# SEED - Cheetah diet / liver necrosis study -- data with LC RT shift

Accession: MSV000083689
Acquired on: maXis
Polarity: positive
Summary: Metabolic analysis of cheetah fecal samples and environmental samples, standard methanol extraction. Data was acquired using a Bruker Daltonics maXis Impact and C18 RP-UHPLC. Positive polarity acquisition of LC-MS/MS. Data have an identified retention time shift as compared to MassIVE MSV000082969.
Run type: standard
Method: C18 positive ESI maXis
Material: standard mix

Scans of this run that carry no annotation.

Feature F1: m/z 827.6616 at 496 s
{{137.059, 32}; {353.267, 1000}; {354.269, 295}; {355.279, 53}; {497.381, 736}; {498.385, 347}; {499.378, 107}; {500.390, 49}}

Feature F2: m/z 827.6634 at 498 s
{{123.041, 47}; {194.114, 37}; {353.266, 921}; {354.272, 190}; {355.264, 54}; {497.381, 1000}; {498.383, 465}; {499.376, 96}}

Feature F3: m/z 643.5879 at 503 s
{{121.013, 692}; {122.013, 117}; {123.012, 66}; {137.009, 826}; {138.008, 115}; {139.006, 51}; {153.003, 743}; {154.003, 44}; {155.020, 333}; {156.020, 45}; {171.015, 906}; {172.016, 105}; {173.011, 28}; {373.295, 142}; {374.299, 50}; {389.288, 47}; {391.306, 1000}; {392.309, 245}; {393.308, 103}; {407.300, 56}; {521.324, 69}; {581.343, 72}; {625.576, 71}; {626.576, 71}; {641.290, 48}; {641.365, 277}; {641.486, 46}; {643.586, 500}}

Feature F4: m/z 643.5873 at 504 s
{{104.983, 30}; {118.997, 33}; {121.013, 659}; {122.014, 125}; {122.994, 32}; {123.012, 39}; {137.008, 752}; {138.008, 118}; {139.003, 41}; {153.003, 577}; {154.005, 72}; {155.019, 237}; {171.014, 792}; {172.014, 86}; {173.014, 35}; {373.294, 84}; {374.301, 45}; {391.307, 1000}; {392.307, 342}; {393.302, 118}; {407.299, 50}; {521.320, 42}; {581.346, 65}; {625.574, 91}; {626.573, 30}; {641.369, 238}; {641.476, 36}; {643.588, 528}}

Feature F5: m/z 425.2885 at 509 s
{{123.042, 85}; {179.065, 46}; {205.082, 40}; {277.141, 42}; {295.148, 45}; {423.198, 48}; {425.287, 1000}}

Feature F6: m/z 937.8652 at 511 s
{{164.984, 55}; {179.001, 146}; {180.003, 20}; {180.981, 61}; {194.997, 145}; {196.000, 20}; {197.012, 135}; {198.993, 22}; {210.990, 37}; {213.005, 125}; {214.009, 47}; {214.991, 24}; {229.004, 113}; {230.995, 23}; {247.013, 46}; {431.275, 20}; {433.255, 20}; {435.277, 133}; {436.294, 31}; {437.286, 20}; {449.295, 54}; {450.300, 41}; {451.262, 20}; {465.284, 24}; {937.863, 1000}}

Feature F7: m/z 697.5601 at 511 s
{{137.007, 55}; {188.030, 128}; {267.119, 52}; {311.257, 49}; {367.277, 106}; {368.286, 55}; {369.286, 54}; {373.297, 51}; {391.308, 69}; {455.301, 1000}; {456.301, 264}; {457.297, 216}; {469.312, 74}; {470.331, 52}; {643.581, 49}; {680.546, 48}; {697.555, 205}}

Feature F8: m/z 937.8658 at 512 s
{{164.985, 41}; {179.000, 171}; {180.003, 37}; {180.981, 60}; {182.995, 35}; {194.996, 193}; {196.974, 34}; {197.011, 100}; {198.013, 41}; {198.977, 25}; {199.000, 32}; {199.992, 30}; {210.991, 31}; {213.006, 113}; {214.008, 21}; {214.986, 49}; {229.003, 118}; {230.992, 34}; {235.066, 20}; {247.011, 26}; {417.264, 30}; {431.282, 32}; {435.277, 102}; {436.286, 53}; {449.295, 61}; {453.290, 22}; {937.859, 1000}}

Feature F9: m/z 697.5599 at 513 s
{{115.963, 37}; {123.042, 55}; {171.013, 69}; {188.028, 75}; {209.082, 51}; {215.057, 51}; {229.004, 36}; {245.064, 45}; {342.174, 38}; {367.266, 84}; {369.289, 42}; {373.296, 58}; {382.304, 59}; {391.310, 68}; {411.269, 65}; {445.277, 51}; {455.299, 1000}; {456.302, 330}; {457.304, 148}; {483.325, 37}; {511.363, 38}; {679.554, 70}; {697.561, 248}}

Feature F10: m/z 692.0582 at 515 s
{{113.078, 73}; {167.034, 92}; {195.068, 102}; {197.075, 76}; {206.996, 80}; {209.080, 184}; {248.991, 73}; {252.989, 111}; {267.000, 262}; {268.995, 81}; {295.286, 130}; {307.198, 66}; {313.293, 391}; {314.294, 130}; {331.302, 1000}; {332.309, 180}; {333.304, 85}; {367.265, 107}; {367.767, 73}; {377.769, 76}; {388.226, 101}; {522.913, 84}; {523.411, 89}; {523.909, 102}; {524.413, 116}; {524.911, 113}; {525.404, 162}; {525.909, 71}}

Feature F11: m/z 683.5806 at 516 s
{{121.014, 96}; {137.008, 117}; {153.003, 104}; {155.020, 36}; {171.015, 100}; {353.284, 1000}; {354.286, 222}; {355.287, 53}; {359.282, 31}; {368.286, 25}; {373.294, 24}; {391.306, 149}; {392.311, 42}; {643.589, 148}; {644.590, 60}}

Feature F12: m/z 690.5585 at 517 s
{{113.080, 125}; {117.074, 144}; {121.015, 201}; {123.011, 217}; {123.043, 150}; {137.009, 213}; {138.008, 166}; {139.006, 205}; {153.006, 221}; {155.014, 145}; {171.013, 352}; {172.015, 135}; {252.986, 127}; {267.003, 392}; {268.999, 196}; {313.291, 417}; {331.303, 1000}; {332.310, 189}; {356.292, 135}; {388.231, 145}; {391.308, 139}; {392.314, 182}; {393.303, 353}; {523.911, 147}; {524.413, 145}; {525.412, 158}; {645.587, 464}; {646.589, 130}}

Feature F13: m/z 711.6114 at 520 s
{{129.072, 82}; {131.088, 114}; {171.015, 96}; {197.066, 108}; {209.083, 134}; {223.093, 95}; {252.983, 82}; {264.992, 83}; {267.002, 358}; {268.995, 158}; {295.284, 108}; {307.196, 95}; {313.292, 417}; {314.293, 111}; {331.304, 1000}; {332.307, 196}; {349.313, 116}; {353.289, 227}; {377.275, 130}; {377.772, 78}; {381.317, 357}; {382.314, 115}; {388.229, 90}; {524.406, 192}; {524.909, 199}; {525.411, 190}; {525.915, 103}; {709.170, 81}}

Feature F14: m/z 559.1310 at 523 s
{{73.047, 6}; {123.041, 5}; {223.064, 27}; {224.062, 7}; {225.060, 22}; {226.047, 7}; {227.048, 8}; {255.124, 5}; {267.997, 5}; {268.996, 9}; {281.053, 8}; {282.060, 6}; {283.052, 7}; {285.008, 9}; {286.012, 6}; {287.007, 10}; {299.071, 7}; {300.064, 15}; {301.057, 7}; {355.070, 10}; {356.071, 18}; {357.068, 22}; {358.066, 22}; {359.061, 7}; {557.296, 7}; {559.130, 1000}}

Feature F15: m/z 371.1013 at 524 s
{{73.048, 245}; {75.027, 144}; {77.005, 85}; {85.048, 100}; {91.056, 83}; {99.063, 187}; {113.078, 162}; {117.074, 169}; {131.088, 114}; {149.046, 116}; {167.055, 107}; {250.966, 90}; {265.018, 85}; {266.999, 514}; {267.999, 168}; {268.982, 175}; {281.048, 187}; {283.027, 96}; {285.009, 1000}; {286.011, 244}; {287.008, 140}; {299.062, 293}; {300.062, 86}; {303.024, 93}; {313.292, 124}; {331.304, 93}; {355.067, 78}; {368.424, 89}}

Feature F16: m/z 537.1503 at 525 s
{{73.047, 133}; {149.045, 84}; {167.056, 91}; {207.034, 125}; {223.064, 527}; {224.065, 113}; {225.042, 394}; {226.041, 50}; {266.999, 407}; {267.999, 123}; {268.983, 81}; {281.049, 334}; {282.055, 51}; {282.281, 63}; {283.045, 58}; {285.011, 649}; {286.010, 195}; {287.009, 160}; {297.082, 66}; {299.062, 529}; {300.059, 148}; {301.059, 96}; {303.022, 53}; {355.070, 1000}; {356.073, 405}; {357.067, 262}; {371.102, 148}; {372.103, 51}}

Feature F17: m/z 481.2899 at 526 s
{{171.014, 50}; {184.887, 64}; {209.114, 53}; {237.116, 61}; {253.106, 48}; {253.137, 49}; {407.217, 155}; {408.228, 62}; {463.281, 302}; {464.292, 70}; {479.217, 50}; {479.299, 59}; {481.292, 1000}}

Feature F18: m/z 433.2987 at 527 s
{{164.986, 499}; {165.987, 94}; {179.002, 1000}; {180.001, 192}; {180.983, 477}; {194.996, 847}; {195.996, 125}; {196.976, 263}; {197.012, 619}; {198.011, 109}; {198.990, 301}; {199.989, 138}; {210.991, 291}; {211.988, 87}; {213.006, 625}; {214.007, 161}; {214.985, 454}; {215.986, 110}; {229.001, 852}; {230.003, 144}; {231.002, 89}; {232.995, 88}; {247.011, 143}; {267.091, 246}; {268.089, 102}; {281.106, 89}; {283.089, 125}; {433.299, 337}}

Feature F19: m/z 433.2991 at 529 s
{{164.986, 467}; {179.002, 1000}; {180.001, 214}; {180.980, 494}; {181.979, 75}; {182.977, 128}; {182.996, 80}; {194.996, 960}; {195.996, 209}; {196.977, 342}; {197.011, 618}; {198.991, 365}; {210.991, 429}; {213.007, 622}; {214.008, 141}; {214.986, 478}; {216.984, 84}; {229.001, 729}; {230.003, 138}; {230.994, 89}; {247.013, 128}; {249.080, 189}; {263.096, 83}; {265.075, 90}; {267.087, 215}; {281.104, 120}; {283.084, 83}; {433.300, 124}}

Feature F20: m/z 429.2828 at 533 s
{{123.043, 109}; {164.985, 388}; {179.001, 1000}; {180.979, 203}; {181.084, 87}; {194.995, 669}; {196.975, 158}; {197.011, 394}; {197.080, 90}; {198.990, 230}; {209.077, 89}; {210.990, 212}; {213.008, 493}; {214.985, 285}; {229.003, 612}; {231.008, 66}; {247.012, 120}; {249.076, 122}; {265.076, 49}; {267.090, 134}; {281.110, 59}; {283.082, 109}; {297.097, 61}; {311.292, 86}; {349.210, 53}; {427.232, 81}; {427.319, 108}}

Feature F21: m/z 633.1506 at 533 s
{{73.049, 13}; {181.087, 18}; {223.068, 27}; {224.068, 14}; {225.058, 26}; {268.983, 16}; {285.020, 13}; {287.007, 16}; {301.061, 20}; {305.248, 29}; {306.277, 62}; {355.073, 34}; {357.072, 47}; {358.065, 19}; {631.328, 13}; {631.408, 21}; {633.150, 1000}}

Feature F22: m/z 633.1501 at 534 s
{{73.049, 5}; {149.048, 8}; {197.078, 6}; {223.063, 25}; {224.064, 10}; {225.061, 19}; {226.053, 7}; {266.997, 6}; {268.004, 6}; {268.996, 6}; {281.052, 8}; {283.048, 10}; {284.046, 7}; {285.007, 13}; {287.005, 10}; {299.058, 10}; {300.060, 17}; {301.062, 10}; {343.015, 5}; {355.067, 20}; {356.075, 20}; {357.069, 41}; {358.070, 14}; {359.065, 6}; {361.028, 5}; {373.098, 9}; {631.453, 6}; {633.150, 1000}}

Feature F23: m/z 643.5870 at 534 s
{{121.013, 706}; {122.014, 112}; {123.007, 50}; {137.009, 986}; {138.011, 109}; {139.005, 67}; {153.004, 675}; {154.003, 58}; {154.999, 48}; {155.020, 241}; {171.015, 766}; {172.014, 133}; {181.084, 48}; {284.812, 43}; {373.295, 163}; {374.295, 75}; {391.305, 1000}; {392.308, 274}; {393.311, 105}; {407.298, 53}; {461.304, 47}; {521.315, 49}; {581.346, 103}; {625.574, 91}; {626.583, 55}; {641.368, 482}; {641.481, 236}; {643.588, 448}}

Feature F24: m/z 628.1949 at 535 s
{{121.014, 204}; {137.008, 174}; {149.045, 76}; {153.003, 145}; {171.014, 144}; {207.032, 73}; {223.062, 364}; {224.064, 99}; {225.042, 171}; {266.999, 159}; {281.050, 173}; {282.053, 64}; {285.009, 323}; {286.009, 89}; {297.082, 63}; {299.063, 406}; {300.061, 85}; {301.062, 66}; {341.017, 142}; {355.070, 1000}; {356.069, 303}; {357.066, 167}; {359.030, 222}; {360.030, 81}; {371.101, 149}; {372.102, 93}; {373.096, 66}; {429.087, 66}}

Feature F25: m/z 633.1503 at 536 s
{{197.078, 6}; {223.062, 25}; {225.062, 20}; {227.039, 10}; {266.998, 12}; {269.000, 6}; {281.055, 5}; {282.055, 8}; {285.009, 15}; {286.015, 8}; {287.009, 19}; {299.067, 8}; {300.062, 7}; {301.062, 13}; {341.016, 6}; {342.015, 6}; {343.014, 6}; {355.070, 15}; {356.075, 17}; {357.068, 38}; {358.069, 11}; {359.028, 8}; {359.071, 6}; {360.029, 8}; {361.024, 10}; {371.097, 5}; {373.103, 8}; {633.150, 1000}}

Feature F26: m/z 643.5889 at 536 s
{{121.014, 837}; {122.014, 162}; {123.042, 84}; {137.008, 874}; {138.007, 75}; {153.003, 583}; {154.004, 100}; {155.019, 231}; {156.019, 87}; {171.013, 1000}; {172.013, 167}; {173.012, 78}; {373.293, 205}; {374.292, 96}; {391.305, 947}; {392.307, 302}; {393.305, 98}; {407.305, 98}; {475.191, 73}; {521.325, 106}; {522.326, 91}; {581.340, 169}; {582.342, 71}; {625.583, 65}; {626.582, 64}; {641.364, 482}; {641.482, 301}; {643.588, 531}}

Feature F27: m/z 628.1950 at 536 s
{{73.047, 118}; {121.014, 72}; {137.007, 103}; {149.045, 93}; {153.003, 122}; {155.021, 67}; {171.012, 93}; {207.032, 81}; {223.063, 540}; {224.064, 93}; {225.043, 192}; {266.998, 157}; {281.053, 184}; {282.052, 62}; {285.009, 275}; {286.009, 77}; {299.061, 397}; {300.065, 90}; {341.015, 95}; {355.069, 1000}; {356.071, 318}; {357.069, 239}; {358.068, 51}; {359.026, 175}; {360.028, 50}; {371.101, 193}; {391.304, 68}; {429.087, 54}}

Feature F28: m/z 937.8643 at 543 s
{{164.989, 30}; {166.981, 25}; {179.000, 150}; {180.981, 91}; {194.998, 133}; {195.995, 28}; {196.973, 52}; {197.009, 69}; {198.991, 69}; {210.991, 73}; {213.006, 159}; {214.011, 30}; {214.991, 59}; {229.000, 129}; {230.001, 57}; {233.989, 24}; {247.009, 43}; {418.271, 25}; {435.278, 108}; {449.294, 59}; {450.301, 47}; {451.283, 26}; {937.862, 1000}}

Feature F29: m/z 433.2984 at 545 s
{{164.985, 525}; {165.985, 119}; {166.982, 76}; {179.001, 1000}; {180.001, 210}; {180.981, 532}; {182.995, 117}; {194.996, 781}; {195.996, 180}; {196.975, 260}; {197.012, 804}; {198.013, 136}; {198.992, 413}; {210.991, 397}; {211.989, 75}; {213.007, 548}; {214.007, 122}; {214.985, 536}; {229.002, 757}; {230.001, 136}; {230.998, 71}; {232.998, 94}; {247.012, 162}; {249.078, 181}; {267.087, 179}; {281.106, 121}; {283.084, 95}; {433.300, 215}}

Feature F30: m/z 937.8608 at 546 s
{{164.985, 38}; {179.004, 119}; {180.986, 36}; {194.994, 77}; {196.002, 31}; {196.976, 40}; {197.012, 82}; {198.994, 24}; {210.991, 27}; {213.006, 116}; {214.009, 26}; {214.984, 36}; {216.994, 22}; {229.002, 101}; {229.998, 39}; {233.003, 28}; {435.279, 80}; {436.272, 43}; {449.236, 23}; {449.288, 54}; {450.289, 32}; {451.273, 30}; {937.862, 1000}}

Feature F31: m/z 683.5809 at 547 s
{{121.014, 106}; {137.009, 124}; {153.004, 109}; {155.019, 33}; {171.014, 114}; {353.285, 1000}; {354.288, 279}; {355.285, 68}; {391.306, 147}; {392.310, 43}; {643.588, 104}; {644.587, 30}}

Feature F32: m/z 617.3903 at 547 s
{{140.068, 94}; {193.086, 54}; {247.931, 42}; {251.126, 40}; {267.947, 41}; {269.941, 56}; {287.947, 40}; {289.944, 112}; {290.006, 38}; {291.940, 56}; {309.957, 63}; {331.953, 98}; {351.959, 81}; {352.946, 44}; {393.973, 200}; {395.963, 37}; {413.980, 125}; {415.970, 126}; {439.327, 35}; {455.992, 217}; {457.988, 47}; {475.191, 48}; {475.997, 248}; {477.991, 317}; {540.006, 1000}; {558.018, 345}; {615.474, 62}; {617.389, 914}}

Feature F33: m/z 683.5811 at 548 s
{{121.014, 150}; {137.009, 125}; {153.004, 148}; {155.020, 54}; {171.014, 145}; {353.285, 1000}; {354.288, 248}; {355.286, 60}; {373.294, 43}; {391.305, 225}; {392.309, 65}; {625.578, 33}; {643.587, 177}; {644.592, 55}; {680.443, 23}}

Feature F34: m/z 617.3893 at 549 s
{{133.094, 39}; {140.068, 132}; {181.081, 51}; {195.063, 41}; {248.982, 39}; {274.933, 40}; {289.950, 54}; {290.926, 91}; {291.942, 43}; {292.932, 43}; {331.954, 151}; {351.970, 47}; {373.967, 82}; {391.981, 53}; {393.970, 262}; {413.975, 158}; {415.973, 153}; {455.988, 177}; {457.986, 91}; {475.994, 266}; {477.991, 356}; {494.004, 40}; {540.007, 1000}; {558.019, 391}; {615.323, 38}; {615.461, 104}; {615.579, 52}; {617.388, 862}}

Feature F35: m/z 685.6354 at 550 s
{{121.014, 323}; {123.012, 73}; {123.041, 99}; {137.009, 334}; {137.060, 65}; {138.008, 57}; {153.004, 522}; {155.017, 183}; {171.014, 506}; {173.008, 59}; {293.136, 47}; {353.238, 77}; {353.286, 1000}; {354.289, 420}; {366.767, 54}; {373.294, 99}; {374.291, 50}; {389.290, 50}; {391.305, 870}; {392.308, 227}; {393.308, 102}; {519.270, 72}; {523.405, 111}; {524.407, 53}; {625.582, 141}; {643.594, 678}; {644.591, 319}; {685.634, 112}}

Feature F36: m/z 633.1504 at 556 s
{{73.049, 9}; {123.041, 7}; {223.064, 26}; {224.064, 18}; {225.059, 20}; {226.049, 8}; {227.040, 10}; {267.000, 6}; {268.997, 9}; {281.052, 7}; {283.051, 10}; {285.011, 16}; {286.017, 10}; {287.008, 15}; {299.066, 13}; {300.064, 7}; {301.063, 15}; {355.070, 24}; {356.071, 32}; {357.067, 46}; {358.068, 13}; {359.031, 7}; {360.029, 5}; {361.027, 12}; {372.103, 6}; {373.099, 8}; {431.096, 5}; {633.151, 1000}}

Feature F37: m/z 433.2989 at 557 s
{{164.986, 577}; {165.987, 82}; {179.001, 1000}; {180.001, 221}; {180.981, 449}; {181.981, 74}; {194.996, 957}; {195.997, 208}; {196.977, 288}; {197.012, 658}; {198.992, 440}; {210.991, 351}; {211.992, 94}; {213.006, 722}; {214.008, 150}; {214.985, 452}; {215.987, 109}; {229.002, 683}; {230.002, 137}; {231.004, 73}; {232.995, 106}; {247.011, 179}; {249.079, 130}; {263.095, 83}; {267.089, 192}; {281.105, 99}; {283.085, 87}; {433.299, 231}}

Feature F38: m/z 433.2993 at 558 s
{{164.986, 514}; {179.001, 1000}; {180.002, 189}; {180.981, 366}; {181.980, 112}; {182.992, 61}; {194.996, 697}; {195.997, 106}; {196.976, 226}; {197.012, 507}; {198.011, 95}; {198.992, 284}; {199.991, 82}; {210.991, 271}; {211.990, 74}; {213.007, 556}; {214.006, 106}; {214.986, 424}; {229.002, 646}; {230.001, 109}; {230.988, 65}; {232.995, 85}; {247.012, 174}; {249.080, 104}; {267.090, 188}; {281.102, 113}; {283.083, 80}; {433.300, 164}}

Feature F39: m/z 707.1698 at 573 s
{{149.045, 8}; {223.065, 20}; {224.064, 17}; {225.063, 10}; {281.051, 6}; {282.051, 8}; {285.010, 16}; {287.005, 7}; {288.009, 6}; {297.083, 7}; {299.071, 8}; {300.062, 11}; {301.059, 20}; {342.024, 6}; {343.013, 8}; {355.070, 26}; {356.071, 20}; {357.069, 34}; {358.067, 9}; {359.028, 11}; {360.029, 10}; {361.024, 13}; {371.103, 12}; {373.101, 10}; {429.087, 6}; {430.089, 10}; {431.090, 11}; {707.169, 1000}}

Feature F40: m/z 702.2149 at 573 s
{{149.045, 79}; {167.056, 56}; {207.031, 46}; {223.064, 430}; {224.066, 101}; {225.045, 141}; {266.999, 71}; {281.052, 168}; {285.011, 216}; {286.009, 46}; {297.083, 93}; {299.063, 333}; {300.062, 60}; {301.059, 48}; {341.019, 172}; {342.020, 66}; {355.070, 1000}; {356.069, 275}; {357.067, 163}; {359.030, 302}; {360.030, 111}; {371.101, 273}; {372.103, 96}; {373.089, 56}; {429.088, 215}; {430.091, 109}; {431.086, 56}; {445.118, 57}}

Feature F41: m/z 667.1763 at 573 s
{{73.048, 83}; {91.059, 86}; {147.067, 97}; {149.045, 394}; {167.054, 191}; {207.031, 132}; {221.083, 185}; {222.084, 114}; {225.044, 320}; {239.094, 389}; {267.000, 216}; {281.050, 132}; {285.009, 248}; {299.061, 238}; {311.295, 114}; {341.017, 653}; {342.018, 232}; {343.014, 156}; {355.069, 361}; {356.074, 180}; {357.064, 118}; {359.030, 1000}; {360.029, 297}; {361.027, 248}; {418.994, 87}; {429.088, 395}; {430.092, 113}; {431.084, 125}}

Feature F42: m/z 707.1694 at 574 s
{{223.062, 22}; {224.062, 6}; {225.060, 12}; {226.044, 6}; {266.999, 6}; {281.051, 11}; {283.048, 11}; {285.011, 12}; {286.010, 11}; {287.004, 10}; {299.064, 14}; {300.064, 10}; {301.059, 12}; {341.019, 7}; {343.015, 9}; {355.072, 34}; {356.072, 29}; {357.068, 45}; {358.066, 12}; {359.030, 12}; {360.033, 10}; {361.025, 16}; {371.099, 7}; {372.102, 6}; {373.099, 9}; {431.085, 9}; {432.090, 6}; {707.169, 1000}}

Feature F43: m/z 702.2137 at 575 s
{{73.048, 78}; {149.044, 77}; {167.055, 63}; {223.063, 454}; {224.063, 122}; {225.044, 157}; {266.998, 140}; {281.052, 197}; {285.011, 279}; {286.009, 74}; {297.083, 100}; {299.063, 438}; {300.063, 121}; {301.064, 46}; {341.018, 212}; {342.017, 65}; {355.070, 1000}; {356.071, 378}; {357.069, 193}; {359.028, 350}; {360.031, 101}; {361.028, 75}; {371.102, 205}; {372.101, 94}; {429.089, 252}; {430.090, 102}; {431.088, 77}; {445.118, 76}}

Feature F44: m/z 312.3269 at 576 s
{{102.091, 39}; {116.106, 39}; {130.123, 41}; {207.032, 24}; {225.042, 101}; {237.110, 16}; {312.327, 1000}}

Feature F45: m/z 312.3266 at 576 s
{{137.057, 20}; {207.035, 27}; {225.046, 66}; {253.105, 19}; {254.145, 18}; {312.326, 1000}}

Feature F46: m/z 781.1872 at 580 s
{{123.081, 44}; {355.066, 70}; {357.066, 77}; {779.417, 46}; {781.191, 1000}}

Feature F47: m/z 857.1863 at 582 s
{{123.039, 54}; {343.013, 32}; {361.028, 28}; {855.208, 153}; {857.187, 1000}}

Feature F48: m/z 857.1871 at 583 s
{{355.076, 36}; {357.077, 38}; {855.204, 181}; {857.188, 1000}}

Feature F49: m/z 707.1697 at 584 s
{{73.047, 13}; {167.054, 7}; {223.065, 23}; {224.063, 12}; {225.062, 12}; {266.998, 7}; {281.052, 13}; {283.048, 7}; {285.010, 13}; {286.010, 9}; {287.007, 14}; {299.066, 14}; {300.062, 12}; {301.059, 18}; {341.017, 8}; {343.016, 9}; {355.072, 38}; {356.070, 28}; {357.069, 40}; {358.066, 13}; {359.030, 11}; {360.034, 8}; {361.027, 15}; {371.103, 9}; {372.101, 9}; {373.099, 14}; {431.089, 15}; {707.169, 1000}}

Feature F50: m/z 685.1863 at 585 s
{{73.047, 144}; {147.066, 109}; {149.045, 201}; {167.056, 180}; {221.086, 93}; {223.063, 476}; {224.062, 102}; {225.044, 250}; {267.000, 137}; {281.051, 147}; {285.009, 347}; {286.010, 157}; {287.006, 78}; {299.063, 264}; {300.064, 107}; {341.019, 408}; {342.019, 178}; {343.015, 93}; {355.070, 1000}; {356.071, 315}; {357.067, 212}; {359.027, 800}; {360.031, 300}; {361.027, 148}; {371.101, 261}; {429.088, 318}; {430.089, 114}; {431.084, 92}}

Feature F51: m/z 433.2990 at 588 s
{{164.986, 438}; {165.984, 76}; {179.001, 1000}; {180.003, 173}; {180.981, 397}; {181.980, 92}; {182.978, 75}; {182.995, 100}; {194.996, 792}; {195.995, 101}; {196.975, 207}; {197.011, 666}; {198.011, 156}; {198.991, 348}; {210.991, 270}; {211.990, 88}; {213.006, 605}; {214.006, 119}; {214.986, 438}; {229.001, 720}; {230.002, 173}; {231.001, 85}; {232.997, 82}; {247.012, 147}; {249.078, 105}; {267.089, 139}; {281.106, 99}; {433.298, 219}}
